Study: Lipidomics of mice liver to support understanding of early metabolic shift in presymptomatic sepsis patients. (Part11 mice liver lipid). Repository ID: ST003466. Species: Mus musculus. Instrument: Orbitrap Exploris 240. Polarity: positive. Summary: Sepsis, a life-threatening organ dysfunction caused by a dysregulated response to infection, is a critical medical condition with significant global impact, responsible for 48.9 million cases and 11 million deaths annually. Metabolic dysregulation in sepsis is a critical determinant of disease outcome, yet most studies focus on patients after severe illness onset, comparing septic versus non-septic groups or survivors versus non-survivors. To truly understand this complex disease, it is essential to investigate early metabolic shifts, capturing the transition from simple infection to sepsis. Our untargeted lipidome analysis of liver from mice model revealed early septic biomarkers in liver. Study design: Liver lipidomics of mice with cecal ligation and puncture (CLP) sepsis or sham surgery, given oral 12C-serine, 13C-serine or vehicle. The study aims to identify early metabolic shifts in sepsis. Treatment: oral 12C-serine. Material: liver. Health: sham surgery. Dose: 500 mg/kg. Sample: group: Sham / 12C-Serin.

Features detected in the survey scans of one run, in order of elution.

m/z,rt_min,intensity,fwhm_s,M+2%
288.922,7.99,1.1e5,6,-
371.240,8.00,7.0e5,14,-
794.601,8.00,2.9e5,8,-
940.460,8.00,2.8e5,10,-
926.268,8.00,1.9e5,5,-
720.872,8.00,1.3e5,5,-
908.472,8.00,1.3e5,5,-
327.201,8.00,1.1e5,6,-
873.477,8.01,3.4e5,14,-
482.405,8.01,2.8e5,89,-
304.300,8.01,2.1e5,15,-
387.215,8.01,1.8e5,11,-
394.316,8.01,1.4e5,9,-
553.407,8.01,1.3e5,7,-
918.469,8.01,1.3e5,4,-
815.578,8.01,1.3e5,8,-
227.175,8.02,1.6e5,6,-
904.488,8.02,1.3e5,3,-
820.765,8.02,1.2e5,5,-
840.462,8.03,2.1e5,10,-
798.542,8.03,1.2e5,7,-
226.159,8.03,1.1e5,7,-
818.565,8.04,9.2e5,8,-
786.013,8.04,5.6e5,7,-
851.494,8.04,5.0e5,10,-
934.442,8.04,2.8e5,10,-
1179.271,8.04,1.8e5,5,-
882.506,8.04,1.6e5,4,-
857.497,8.04,1.5e5,5,-
368.425,8.04,1.5e5,9,-
947.495,8.04,1.4e5,4,-
628.194,8.04,1.2e5,8,-
811.506,8.06,5.5e5,9,-
625.518,8.06,3.9e5,10,-
1168.778,8.06,3.3e5,4,-
924.269,8.06,2.1e5,9,-
757.558,8.06,2.0e5,6,-
452.395,8.06,1.9e5,9,-
1002.430,8.06,1.6e5,8,-
941.465,8.06,1.4e5,9,-
453.344,8.06,1.1e5,8,-
419.316,8.07,1.4e5,4,-
862.440,8.07,1.3e5,7,-
850.489,8.08,9.4e5,10,-
889.578,8.08,7.3e5,7,-
996.607,8.08,5.9e5,10,-
778.538,8.08,5.3e5,11,-
825.609,8.08,2.4e5,7,-
654.332,8.08,1.8e5,7,-
852.498,8.08,1.6e5,6,-
1202.263,8.08,1.5e5,5,-
810.502,8.09,1.0e6,12,-
872.472,8.09,7.5e5,12,-
856.584,8.09,4.9e5,11,-
911.563,8.09,2.9e5,8,-
995.603,8.11,9.5e5,8,-
791.572,8.11,6.5e5,9,-
629.551,8.11,6.5e5,8,-
795.035,8.11,4.0e5,7,-
350.254,8.11,2.0e5,13,-
797.637,8.11,2.0e5,6,-
809.638,8.12,3.0e5,5,-
774.593,8.13,3.6e5,7,-
1470.133,8.13,2.6e5,5,-
470.369,8.13,1.7e5,12,-
813.607,8.14,1.0e6,9,-
848.552,8.14,5.6e5,9,-
811.655,8.14,2.7e5,9,-
361.366,8.14,1.8e5,13,-
203.086,8.15,8.9e5,12,-
761.007,8.15,3.5e5,6,-
800.473,8.16,7.5e5,7,-
846.541,8.16,5.2e5,14,-
413.801,8.16,5.2e5,7,-
872.555,8.16,2.3e5,9,-
807.067,8.17,9.7e5,7,-
789.609,8.17,8.6e5,8,-
754.474,8.17,8.2e5,9,-
826.597,8.17,6.1e5,9,-
936.524,8.17,4.5e5,9,-
864.526,8.17,3.9e5,12,-
731.542,8.17,3.8e5,9,-
735.498,8.17,3.6e5,9,-
823.593,8.17,1.9e5,5,-
857.673,8.19,3.4e5,9,-
789.565,8.19,2.6e5,7,-
222.113,8.19,2.4e5,18,-
484.385,8.19,2.1e5,22,-
803.556,8.20,5.7e5,5,-
770.032,8.20,5.3e5,6,-
575.505,8.20,4.3e5,7,-
969.549,8.20,3.4e5,5,-
412.272,8.20,3.4e5,5,-
227.449,8.20,3.0e5,11,-
350.254,8.20,2.1e5,39,-
868.539,8.21,8.9e5,9,-
730.541,8.21,6.5e5,9,-
891.546,8.21,5.8e5,9,-
795.573,8.21,5.7e5,7,-
414.303,8.21,4.8e5,3,-
